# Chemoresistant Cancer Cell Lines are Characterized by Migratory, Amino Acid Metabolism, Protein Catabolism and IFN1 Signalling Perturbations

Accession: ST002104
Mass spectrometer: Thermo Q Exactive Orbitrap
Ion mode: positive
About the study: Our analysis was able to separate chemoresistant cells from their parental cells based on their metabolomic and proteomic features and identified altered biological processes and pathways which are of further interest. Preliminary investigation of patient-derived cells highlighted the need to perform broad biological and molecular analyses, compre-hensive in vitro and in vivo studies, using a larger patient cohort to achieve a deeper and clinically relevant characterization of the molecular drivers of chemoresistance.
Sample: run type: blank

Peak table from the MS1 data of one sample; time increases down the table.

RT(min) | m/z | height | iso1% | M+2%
2.29 | 250.1186 | 3.9e5 | - | -
2.30 | 227.1874 | 5.7e5 | - | -
2.32 | 420.7459 | 6.2e5 | - | -
2.32 | 147.0761 | 4.8e5 | - | -
2.32 | 594.6436 | 4.7e5 | - | -
2.33 | 244.7907 | 4.4e5 | - | -
2.35 | 146.9961 | 1.0e6 | - | -
2.36 | 103.9513 | 4.7e5 | - | -
2.38 | 144.9338 | 9.5e5 | - | -
2.38 | 95.0604 | 5.3e5 | - | -
2.39 | 336.1808 | 5.1e5 | - | -
2.42 | 158.1539 | 5.2e5 | - | -
2.44 | 277.2295 | 5.9e5 | - | -
2.47 | 106.9570 | 4.1e5 | - | -
2.47 | 186.1241 | 3.2e5 | - | -
2.48 | 145.8687 | 5.3e5 | - | -
2.48 | 144.1034 | 5.1e5 | - | -
2.50 | 142.0861 | 4.3e5 | - | -
2.51 | 239.1388 | 7.8e5 | - | -
2.51 | 106.0863 | 5.4e5 | - | -
2.51 | 113.0710 | 4.7e5 | - | -
2.53 | 146.9351 | 6.0e5 | - | -
2.56 | 146.9612 | 1.2e6 | - | -
2.56 | 684.5710 | 8.3e5 | - | -
2.56 | 227.6770 | 7.1e5 | - | -
2.56 | 100.1121 | 5.1e5 | - | -
2.56 | 235.9574 | 4.5e5 | - | -
2.58 | 233.8763 | 5.9e5 | - | -
2.58 | 235.8883 | 5.7e5 | - | -
2.61 | 92.0582 | 3.8e5 | - | -
2.64 | 249.1847 | 5.6e5 | - | -
2.64 | 235.8668 | 4.6e5 | - | -
2.65 | 144.9214 | 4.3e5 | - | -
2.65 | 223.0964 | 3.9e5 | - | -
2.67 | 130.1589 | 6.3e5 | - | -
2.67 | 144.9182 | 6.3e5 | - | -
2.67 | 215.0355 | 5.2e5 | - | -
2.67 | 233.8689 | 4.8e5 | - | -
2.68 | 147.0006 | 1.3e6 | - | -
2.68 | 146.9642 | 7.1e5 | - | -
2.68 | 324.8063 | 6.1e5 | - | -
2.68 | 233.9539 | 5.5e5 | - | -
2.68 | 235.9523 | 5.1e5 | - | -
2.71 | 250.1186 | 4.5e5 | - | -
2.73 | 227.1874 | 5.6e5 | - | -
2.74 | 682.5746 | 1.1e6 | - | -
2.76 | 376.7479 | 4.0e5 | - | -
2.77 | 597.6390 | 8.4e5 | - | -
2.77 | 680.5725 | 8.1e5 | - | -
2.77 | 100.1121 | 5.1e5 | - | -
2.77 | 162.9843 | 4.1e5 | - | -
2.77 | 92.0582 | 3.2e5 | - | -
2.79 | 144.1055 | 7.8e5 | - | -
2.79 | 145.8672 | 7.6e5 | - | -
2.79 | 233.9241 | 7.4e5 | - | -
2.79 | 212.0846 | 6.2e5 | - | -
2.79 | 463.6821 | 6.0e5 | - | -
2.79 | 145.0451 | 5.8e5 | - | -
2.79 | 171.1489 | 5.4e5 | - | -
2.79 | 144.9200 | 5.1e5 | - | -
2.79 | 329.8448 | 4.1e5 | - | -
2.79 | 130.0496 | 3.7e5 | - | -
2.80 | 145.8714 | 5.4e5 | - | -
2.80 | 105.9574 | 3.8e5 | - | -
2.82 | 194.1177 | 6.7e5 | - | -
2.82 | 420.7462 | 6.5e5 | - | -
2.82 | 158.1538 | 4.6e5 | - | -
2.83 | 145.0305 | 1.3e6 | - | -
2.86 | 147.0269 | 7.0e5 | - | -
2.86 | 331.7244 | 4.9e5 | - | -
2.88 | 128.0708 | 4.9e5 | - | -
2.88 | 114.0914 | 4.8e5 | - | -
2.88 | 260.2221 | 4.6e5 | - | -
2.88 | 215.0355 | 4.6e5 | - | -
2.88 | 147.0298 | 4.4e5 | - | -
2.88 | 90.0913 | 3.7e5 | - | -
2.89 | 139.0502 | 4.2e5 | - | -
2.92 | 418.7770 | 8.5e5 | - | -
2.94 | 233.8756 | 7.5e5 | - | -
2.94 | 351.7520 | 6.0e5 | - | -
2.94 | 287.8152 | 4.6e5 | - | -
2.95 | 256.0587 | 5.1e5 | - | -
2.95 | 145.0465 | 4.9e5 | - | -
2.95 | 193.0947 | 4.0e5 | - | -
2.95 | 384.2209 | 3.3e5 | - | -
2.97 | 235.9323 | 5.1e5 | - | -
2.97 | 249.1846 | 4.8e5 | - | -
3.01 | 186.1240 | 6.2e5 | - | -
3.01 | 376.7477 | 5.2e5 | - | -
3.01 | 130.0861 | 4.2e5 | - | -
3.01 | 682.5198 | 4.2e5 | - | -
3.03 | 340.7388 | 5.3e5 | - | -
3.03 | 106.9569 | 3.3e5 | - | -
3.06 | 168.0687 | 5.4e5 | - | -
3.06 | 144.1019 | 5.2e5 | - | -
3.06 | 235.8743 | 4.9e5 | - | -
3.06 | 133.9597 | 4.2e5 | - | -
3.08 | 602.6077 | 5.5e5 | - | -
3.08 | 250.0512 | 4.1e5 | - | -
3.08 | 113.0707 | 3.6e5 | - | -
3.09 | 146.9637 | 9.2e5 | - | -
3.09 | 227.6770 | 6.2e5 | - | -
3.11 | 392.2873 | 6.1e5 | - | -
3.11 | 250.1185 | 5.0e5 | - | -
3.11 | 142.0860 | 4.2e5 | - | -
3.12 | 501.7155 | 6.0e5 | - | -
3.12 | 708.5091 | 5.8e5 | - | -
3.12 | 277.2293 | 4.2e5 | - | -
3.12 | 256.0590 | 3.8e5 | - | -
3.12 | 419.0562 | 3.7e5 | - | -
3.14 | 663.4532 | 1.1e6 | - | -
3.14 | 212.0846 | 5.9e5 | - | -
3.14 | 227.1874 | 5.3e5 | - | -
3.14 | 114.0914 | 4.8e5 | - | -
3.14 | 228.1955 | 4.4e5 | - | -
3.14 | 388.2534 | 3.3e5 | - | -
3.15 | 172.1163 | 3.5e5 | - | -
3.18 | 461.6844 | 8.7e5 | - | -
3.18 | 232.1904 | 6.1e5 | - | -
3.18 | 329.8443 | 3.3e5 | - | -
3.20 | 338.3417 | 8.7e5 | - | -
3.20 | 215.0355 | 5.8e5 | - | -
3.20 | 244.1907 | 5.1e5 | - | -
3.20 | 103.9514 | 4.4e5 | - | -
3.20 | 376.7478 | 4.2e5 | - | -
3.21 | 145.0310 | 7.7e5 | - | -
3.21 | 217.1069 | 5.0e5 | - | -
3.23 | 144.9170 | 3.4e5 | - | -
3.24 | 379.2377 | 6.0e5 | - | -
3.24 | 250.1184 | 5.5e5 | - | -
3.26 | 331.2017 | 4.8e5 | - | -
3.26 | 340.3567 | 4.5e5 | - | -
3.26 | 459.6869 | 4.1e5 | - | -
3.27 | 507.7093 | 5.1e5 | - | -
3.29 | 233.9390 | 8.5e5 | - | -
3.30 | 168.0688 | 5.9e5 | - | -
3.30 | 352.3213 | 4.9e5 | - | -
3.32 | 147.0040 | 7.8e5 | - | -
3.32 | 284.2947 | 5.3e5 | - | -
3.33 | 304.2482 | 4.8e5 | - | -
3.33 | 420.7456 | 4.4e5 | - | -
3.36 | 463.6821 | 5.3e5 | - | -
3.36 | 103.9503 | 3.9e5 | - | -
3.36 | 432.2375 | 3.9e5 | - | -
3.36 | 260.2220 | 3.8e5 | - | -
3.38 | 146.9589 | 1.1e6 | - | -
3.38 | 513.6749 | 7.1e5 | - | -
3.38 | 680.5719 | 5.5e5 | - | -
3.38 | 227.6769 | 4.9e5 | - | -
3.39 | 144.9556 | 6.5e5 | - | -
3.42 | 103.9508 | 5.0e5 | - | -
3.44 | 209.1648 | 6.7e5 | - | -
3.44 | 594.6445 | 3.9e5 | - | -
3.45 | 335.8091 | 7.0e5 | - | -
3.45 | 171.1489 | 5.4e5 | - | -
3.45 | 340.7388 | 5.0e5 | - | -
3.45 | 88.0757 | 4.1e5 | - | -
3.47 | 239.1274 | 1.0e6 | - | -
3.47 | 295.1902 | 7.9e5 | - | -
3.47 | 224.1280 | 6.6e5 | - | -
3.47 | 150.1123 | 6.5e5 | - | -
3.47 | 232.1907 | 4.6e5 | - | -
3.48 | 168.0688 | 7.3e5 | - | -
3.48 | 147.0278 | 7.1e5 | - | -
3.48 | 332.1211 | 6.9e5 | - | -
3.50 | 311.1854 | 9.0e5 | - | -
3.50 | 130.0496 | 3.1e5 | - | -
3.51 | 256.2633 | 1.0e6 | - | -
3.51 | 172.1162 | 4.2e5 | - | -
3.53 | 277.2293 | 5.8e5 | - | -
3.58 | 329.8446 | 3.4e5 | - | -
3.59 | 236.1127 | 8.8e5 | - | -
3.59 | 351.7520 | 8.1e5 | - | -
3.59 | 227.1874 | 5.9e5 | - | -
3.59 | 209.1650 | 5.3e5 | - | -
3.59 | 376.7481 | 4.9e5 | - | -
3.61 | 235.9376 | 7.8e5 | - | -
3.61 | 146.9345 | 6.9e5 | - | -
3.61 | 420.7462 | 5.8e5 | - | -
3.61 | 113.0708 | 4.0e5 | - | -
3.61 | 349.2645 | 3.7e5 | - | -
3.61 | 316.2839 | 3.6e5 | - | -
3.62 | 331.7238 | 5.1e5 | - | -
3.62 | 250.1184 | 4.0e5 | - | -
3.64 | 100.1120 | 5.2e5 | - | -
3.65 | 146.9597 | 6.4e5 | - | -
3.67 | 233.9392 | 8.6e5 | - | -
3.67 | 92.0583 | 4.4e5 | - | -
3.68 | 90.0914 | 4.2e5 | - | -
3.68 | 223.0967 | 3.8e5 | - | -
3.70 | 158.1540 | 1.3e6 | - | -
3.70 | 272.2212 | 1.0e6 | - | -
3.70 | 682.5187 | 5.4e5 | - | -
3.70 | 233.9464 | 4.7e5 | - | -
3.70 | 256.0588 | 3.5e5 | - | -
3.71 | 146.9961 | 1.2e6 | - | -
3.71 | 594.6435 | 3.7e5 | - | -
3.76 | 269.0994 | 9.8e5 | - | -
3.76 | 172.1163 | 3.9e5 | - | -
3.79 | 331.2538 | 9.1e5 | - | -
3.79 | 150.1124 | 5.0e5 | - | -
3.79 | 241.1546 | 4.8e5 | - | -
3.80 | 214.1801 | 6.5e5 | - | -
3.80 | 235.8883 | 6.0e5 | - | -
3.80 | 597.6391 | 5.7e5 | - | -
3.80 | 103.9504 | 4.5e5 | - | -
3.80 | 256.0587 | 4.1e5 | - | -
3.82 | 507.7094 | 5.1e5 | - | -
3.82 | 287.8154 | 4.1e5 | - | -
3.83 | 217.1073 | 8.4e5 | - | -
3.83 | 513.6753 | 7.3e5 | - | -
3.83 | 421.0550 | 6.2e5 | - | -
3.83 | 227.1875 | 6.1e5 | - | -
3.83 | 232.1906 | 6.0e5 | - | -
3.83 | 151.0966 | 5.8e5 | - | -
3.83 | 212.1057 | 5.6e5 | - | -
3.86 | 227.6769 | 7.1e5 | - | -
3.86 | 203.1281 | 7.0e5 | - | -
3.86 | 234.1333 | 6.5e5 | - | -
3.86 | 258.2062 | 5.7e5 | - | -
3.86 | 114.0914 | 5.2e5 | - | -
3.86 | 420.7463 | 4.8e5 | - | -
3.88 | 146.9601 | 8.6e5 | - | -
3.91 | 680.5723 | 7.1e5 | - | -
3.91 | 163.1326 | 4.8e5 | - | -
3.92 | 331.8130 | 6.6e5 | - | -
3.94 | 100.1120 | 4.9e5 | - | -
3.94 | 702.4956 | 4.5e5 | - | -
3.97 | 230.1385 | 1.0e6 | - | -
3.97 | 146.9998 | 9.1e5 | - | -
3.97 | 162.9847 | 4.6e5 | - | -
3.97 | 193.8914 | 4.4e5 | - | -
3.97 | 139.0502 | 3.9e5 | - | -
3.98 | 103.9514 | 4.4e5 | - | -
4.00 | 193.0947 | 4.6e5 | - | -
4.01 | 244.7900 | 4.1e5 | - | -
4.03 | 266.1726 | 7.8e5 | - | -
4.03 | 212.1056 | 5.8e5 | - | -
4.03 | 249.1845 | 3.9e5 | - | -
4.06 | 501.7147 | 4.8e5 | - | -
4.08 | 340.7388 | 5.3e5 | - | -
4.08 | 116.0706 | 4.1e5 | - | -
4.08 | 129.9578 | 3.2e5 | - | -
4.09 | 289.2483 | 1.1e6 | - | -
4.09 | 172.1333 | 7.3e5 | - | -
4.09 | 235.9321 | 5.6e5 | - | -
4.11 | 194.8940 | 3.7e5 | - | -
4.11 | 194.0843 | 3.7e5 | - | -
4.12 | 287.8148 | 5.4e5 | - | -
4.12 | 250.0507 | 3.5e5 | - | -
4.12 | 698.5416 | 3.5e5 | - | -
4.14 | 145.0248 | 1.0e6 | - | -
4.14 | 139.0501 | 4.5e5 | - | -
4.14 | 332.1213 | 4.2e5 | - | -
4.15 | 507.7094 | 3.8e5 | - | -
4.17 | 227.1874 | 5.4e5 | - | -
4.18 | 235.9377 | 8.7e5 | - | -
4.18 | 233.8761 | 5.5e5 | - | -
4.18 | 235.8736 | 4.8e5 | - | -
4.20 | 307.0963 | 6.4e5 | - | -
4.20 | 171.1489 | 6.4e5 | - | -
4.20 | 235.9574 | 4.8e5 | - | -
4.20 | 388.2523 | 4.7e5 | - | -
4.21 | 146.9609 | 1.3e6 | - | -
4.24 | 145.0082 | 7.3e5 | - | -
4.24 | 232.1905 | 5.1e5 | - | -
4.27 | 114.0914 | 4.4e5 | - | -
4.29 | 194.1175 | 5.5e5 | - | -
4.29 | 420.7462 | 5.0e5 | - | -
4.29 | 250.1184 | 4.7e5 | - | -
4.30 | 331.7238 | 6.0e5 | - | -
4.30 | 116.0708 | 5.3e5 | - | -
4.30 | 172.1333 | 4.2e5 | - | -
4.30 | 702.4961 | 4.0e5 | - | -
4.32 | 684.5718 | 7.1e5 | - | -
4.33 | 597.6383 | 6.2e5 | - | -
4.33 | 376.7478 | 6.1e5 | - | -
4.33 | 277.2289 | 5.3e5 | - | -
4.36 | 233.9546 | 1.1e6 | - | -
4.36 | 193.0945 | 5.0e5 | - | -
4.39 | 331.2015 | 4.2e5 | - | -
4.41 | 172.1162 | 4.6e5 | - | -
4.44 | 418.7769 | 7.6e5 | - | -
4.44 | 227.1874 | 7.2e5 | - | -
4.45 | 212.0846 | 6.0e5 | - | -
4.45 | 171.1488 | 5.4e5 | - | -
4.45 | 128.0708 | 5.4e5 | - | -
4.47 | 461.6844 | 7.6e5 | - | -
4.47 | 209.1649 | 6.7e5 | - | -
4.47 | 114.0914 | 5.5e5 | - | -
4.48 | 186.1239 | 7.2e5 | - | -
4.50 | 194.1176 | 5.4e5 | - | -
4.51 | 331.8131 | 9.1e5 | - | -
4.51 | 351.7519 | 7.8e5 | - | -
4.51 | 150.1124 | 7.5e5 | - | -
4.53 | 335.8090 | 9.4e5 | - | -
4.53 | 130.1590 | 9.1e5 | - | -
4.53 | 300.2017 | 8.0e5 | - | -
4.53 | 511.6775 | 7.8e5 | - | -
4.53 | 420.7461 | 6.8e5 | - | -
4.54 | 233.9391 | 1.2e6 | - | -
4.54 | 233.8739 | 8.3e5 | - | -
4.54 | 146.9356 | 6.9e5 | - | -
4.54 | 421.0549 | 6.3e5 | - | -
4.56 | 131.9615 | 9.6e5 | - | -
4.56 | 147.0262 | 8.7e5 | - | -
4.56 | 513.6752 | 7.5e5 | - | -
4.56 | 133.9596 | 5.1e5 | - | -
4.56 | 193.0947 | 4.5e5 | - | -
4.56 | 90.0914 | 4.0e5 | - | -
4.57 | 145.0154 | 5.5e5 | - | -
4.59 | 147.0285 | 1.1e6 | - | -
4.59 | 329.8451 | 6.5e5 | - | -
4.59 | 129.9582 | 5.0e5 | - | -
4.60 | 104.9589 | 9.2e5 | - | -
4.62 | 332.1219 | 8.0e5 | - | -
4.62 | 212.1056 | 6.5e5 | - | -
4.62 | 224.1280 | 6.4e5 | - | -
4.62 | 287.8154 | 6.0e5 | - | -
4.68 | 331.7238 | 4.3e5 | - | -
4.70 | 256.1754 | 1.3e6 | - | -
4.70 | 331.2541 | 7.1e5 | - | -
4.70 | 326.8287 | 6.0e5 | - | -
4.71 | 151.0967 | 5.8e5 | - | -
4.71 | 351.7519 | 5.5e5 | - | -
4.71 | 150.1123 | 5.3e5 | - | -
4.71 | 123.0551 | 5.3e5 | - | -
4.73 | 133.9599 | 4.0e5 | - | -
4.73 | 426.7394 | 3.9e5 | - | -
4.76 | 227.1875 | 5.6e5 | - | -
4.79 | 147.0040 | 1.3e6 | - | -
4.79 | 187.1446 | 4.1e5 | - | -
4.80 | 233.9536 | 8.3e5 | - | -
4.80 | 233.8697 | 8.3e5 | - | -
4.80 | 116.0707 | 7.6e5 | - | -
4.80 | 235.8678 | 6.0e5 | - | -
4.82 | 100.1120 | 6.0e5 | - | -
4.82 | 103.9506 | 4.9e5 | - | -
4.82 | 217.1068 | 4.2e5 | - | -
4.83 | 418.7770 | 5.8e5 | - | -
4.85 | 463.6820 | 5.5e5 | - | -
4.86 | 235.8883 | 5.5e5 | - | -
4.86 | 680.5711 | 5.2e5 | - | -
4.86 | 597.6385 | 4.9e5 | - | -
4.88 | 144.9561 | 6.3e5 | - | -
4.88 | 513.6753 | 5.6e5 | - | -
4.89 | 682.5741 | 6.6e5 | - | -
4.89 | 139.0502 | 4.1e5 | - | -
4.91 | 324.8059 | 7.2e5 | - | -
4.92 | 413.2881 | 9.0e5 | - | -
4.94 | 419.0565 | 7.6e5 | - | -
4.95 | 171.1489 | 6.1e5 | - | -
4.98 | 229.1813 | 8.7e5 | - | -
4.98 | 421.0545 | 6.1e5 | - | -
4.98 | 88.0757 | 4.5e5 | - | -
4.98 | 461.6842 | 4.4e5 | - | -
5.00 | 272.2334 | 9.0e5 | - | -
5.00 | 146.9992 | 7.2e5 | - | -
5.00 | 209.1650 | 6.2e5 | - | -
5.00 | 331.2541 | 5.5e5 | - | -
5.00 | 172.1163 | 5.0e5 | - | -
5.00 | 139.0502 | 4.1e5 | - | -
5.01 | 224.1279 | 6.7e5 | - | -
5.03 | 249.1849 | 5.9e5 | - | -
5.06 | 133.9597 | 4.5e5 | - | -
5.06 | 372.2488 | 4.4e5 | - | -
5.07 | 145.8683 | 7.1e5 | - | -
5.07 | 250.1184 | 4.4e5 | - | -
5.09 | 461.6840 | 3.8e5 | - | -
5.10 | 600.4045 | 4.7e5 | - | -
5.12 | 326.8232 | 6.8e5 | - | -
5.12 | 172.1163 | 5.0e5 | - | -
5.17 | 162.9844 | 8.4e5 | - | -
5.20 | 146.9586 | 6.7e5 | - | -
5.20 | 212.0845 | 6.0e5 | - | -
5.20 | 336.1805 | 5.0e5 | - | -
5.21 | 682.5183 | 5.8e5 | - | -
5.23 | 90.0914 | 4.5e5 | - | -
5.24 | 171.1489 | 5.0e5 | - | -
5.26 | 331.7245 | 5.4e5 | - | -
5.29 | 142.0860 | 6.8e5 | - | -
5.29 | 418.7773 | 6.5e5 | - | -
5.29 | 331.2021 | 3.5e5 | - | -
5.30 | 329.8450 | 6.3e5 | - | -
5.30 | 426.7389 | 4.4e5 | - | -
5.30 | 105.9574 | 4.3e5 | - | -
5.35 | 129.1024 | 4.9e5 | - | -
5.36 | 233.8764 | 7.5e5 | - | -
5.36 | 300.2042 | 4.8e5 | - | -
5.38 | 114.0915 | 5.9e5 | - | -
5.38 | 698.5440 | 5.0e5 | - | -
5.38 | 227.1876 | 4.4e5 | - | -
5.38 | 194.0846 | 3.9e5 | - | -
5.39 | 287.8151 | 5.1e5 | - | -
5.41 | 92.0582 | 4.5e5 | - | -
5.42 | 239.1274 | 3.8e5 | - | -
5.44 | 172.1164 | 5.1e5 | - | -
5.45 | 349.2648 | 8.2e5 | - | -
5.45 | 326.8232 | 6.6e5 | - | -
5.45 | 684.5714 | 5.7e5 | - | -
